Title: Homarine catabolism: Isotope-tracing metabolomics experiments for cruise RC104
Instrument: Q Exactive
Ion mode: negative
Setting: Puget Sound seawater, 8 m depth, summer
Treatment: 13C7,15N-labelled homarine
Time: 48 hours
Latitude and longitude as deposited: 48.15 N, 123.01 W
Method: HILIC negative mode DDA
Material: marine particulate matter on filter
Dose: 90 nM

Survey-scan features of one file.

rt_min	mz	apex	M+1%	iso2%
24.15	82.0159	9.7e4	-	-
24.15	198.0513	9.1e4	-	-
24.15	160.9533	8.9e4	-	-
24.15	138.0378	7.7e4	-	-
24.16	409.3560	1.1e5	-	-
24.16	92.0492	1.1e5	-	-
24.16	172.0507	1.0e5	-	-
24.16	131.0451	8.5e4	-	-
24.16	219.0881	8.0e4	-	-
24.16	186.0777	7.6e4	-	-
24.18	232.0835	1.2e5	-	-
24.18	736.7962	1.2e5	-	-
24.18	207.0881	1.0e5	-	-
24.18	192.0406	9.0e4	-	-
24.18	174.0412	9.0e4	-	-
24.18	196.0720	8.6e4	-	-
24.18	140.0342	7.9e4	-	-
24.20	146.0712	1.2e5	-	-
24.20	705.7962	1.1e5	-	-
24.20	409.8544	1.0e5	-	-
24.20	246.9036	9.2e4	-	-
24.21	87.0438	1.1e5	-	-
24.21	486.8541	9.6e4	-	-
24.23	121.0275	1.0e5	-	-
24.23	135.0382	9.9e4	-	-
24.23	144.0192	9.9e4	-	-
24.23	580.8121	7.1e4	-	-
24.24	363.8861	1.1e5	-	-
24.24	833.7430	1.0e5	-	-
24.24	77.0132	1.0e5	-	-
24.26	825.2259	1.0e5	-	-
24.26	455.8475	1.0e5	-	-
24.29	135.0665	1.2e5	-	-
24.29	192.0771	9.1e4	-	-
24.30	621.7954	1.1e5	-	-
24.32	189.0409	1.2e5	-	-
24.32	206.0676	1.0e5	-	-
24.32	246.9035	9.7e4	-	-
24.33	80.0241	1.1e5	-	-
24.33	160.9532	9.9e4	-	-
24.33	163.0503	9.3e4	-	-
24.33	376.9064	9.0e4	-	-
24.33	188.0457	7.3e4	-	-
24.34	758.7794	9.2e4	-	-
24.34	185.9705	7.9e4	-	-
24.34	162.9207	7.5e4	-	-
24.35	135.0382	1.2e5	-	-
24.35	104.0340	8.7e4	-	-
24.35	91.0207	8.0e4	-	-
24.37	648.1177	1.2e5	-	-
24.37	315.9018	1.2e5	-	-
24.37	132.0290	1.1e5	-	-
24.37	383.8888	1.1e5	-	-
24.37	641.8236	9.8e4	-	-
24.38	163.4976	1.2e5	-	-
24.38	162.4231	1.1e5	-	-
24.38	151.0138	9.9e4	-	-
24.38	206.0565	8.8e4	-	-
24.38	131.0450	8.7e4	-	-
24.40	524.8682	1.2e5	-	-
24.40	106.0158	1.2e5	-	-
24.40	855.7234	1.2e5	-	-
24.42	144.0193	9.9e4	-	-
24.42	214.0730	7.8e4	-	-
24.45	886.7245	1.2e5	-	-
24.45	218.0678	1.2e5	-	-
24.47	217.0725	1.2e5	-	-
24.47	674.7791	1.1e5	-	-
24.47	134.0712	1.1e5	-	-
24.48	409.3565	1.1e5	-	-
24.48	96.0271	9.6e4	-	-
24.50	682.1200	9.8e4	-	-
24.50	394.8508	9.4e4	-	-
24.51	719.0955	1.1e5	-	-
24.51	146.0713	9.4e4	-	-
24.51	309.9507	8.1e4	-	-
24.52	779.7289	1.2e5	-	-
24.52	599.8323	1.2e5	-	-
24.54	390.3786	1.2e5	-	-
24.54	92.0128	1.1e5	-	-
24.54	219.0881	9.7e4	-	-
24.54	124.0028	8.8e4	-	-
24.56	159.0401	1.2e5	-	-
24.58	106.0156	1.1e5	-	-
24.58	223.0831	8.3e4	-	-
24.59	66.0166	9.4e4	-	-
24.61	135.0664	9.1e4	-	-
24.62	112.9980	1.2e5	-	-
24.64	80.0241	1.2e5	-	-
24.64	160.9533	1.1e5	-	-
24.64	574.8193	9.0e4	-	-
24.64	432.3691	8.5e4	-	-
24.64	112.9843	8.0e4	-	-
24.65	140.0341	1.2e5	-	-
24.65	454.8523	1.1e5	-	-
24.65	126.0378	1.0e5	-	-
24.67	114.0296	1.0e5	-	-
24.68	125.0708	1.1e5	-	-
24.68	207.0516	1.0e5	-	-
24.68	157.0608	9.3e4	-	-
24.71	245.9342	9.8e4	-	-
24.72	138.0185	1.2e5	-	-
24.72	417.8941	1.1e5	-	-
24.74	143.9903	1.1e5	-	-
24.74	702.7904	8.9e4	-	-
24.75	165.0295	1.2e5	-	-
24.75	115.0388	1.2e5	-	-
24.76	163.0503	9.7e4	-	-
24.76	576.8179	8.7e4	-	-
24.77	169.9673	8.4e4	-	-
24.79	171.0402	1.2e5	-	-
24.79	486.8542	1.2e5	-	-
24.79	158.0350	9.5e4	-	-
24.81	141.0004	1.2e5	-	-
24.81	132.0290	1.2e5	-	-
24.81	195.0515	1.1e5	-	-
24.81	443.3531	9.9e4	-	-
24.81	207.0881	9.1e4	-	-
24.82	397.8581	1.2e5	-	-
24.82	377.8779	8.8e4	-	-
24.83	432.3696	1.1e5	-	-
24.83	789.7778	1.1e5	-	-
24.83	403.8786	9.3e4	-	-
24.85	168.0768	1.0e5	-	-
24.85	197.0672	9.5e4	-	-
24.85	482.8707	9.3e4	-	-
24.86	184.0719	9.5e4	-	-
24.88	174.0663	1.1e5	-	-
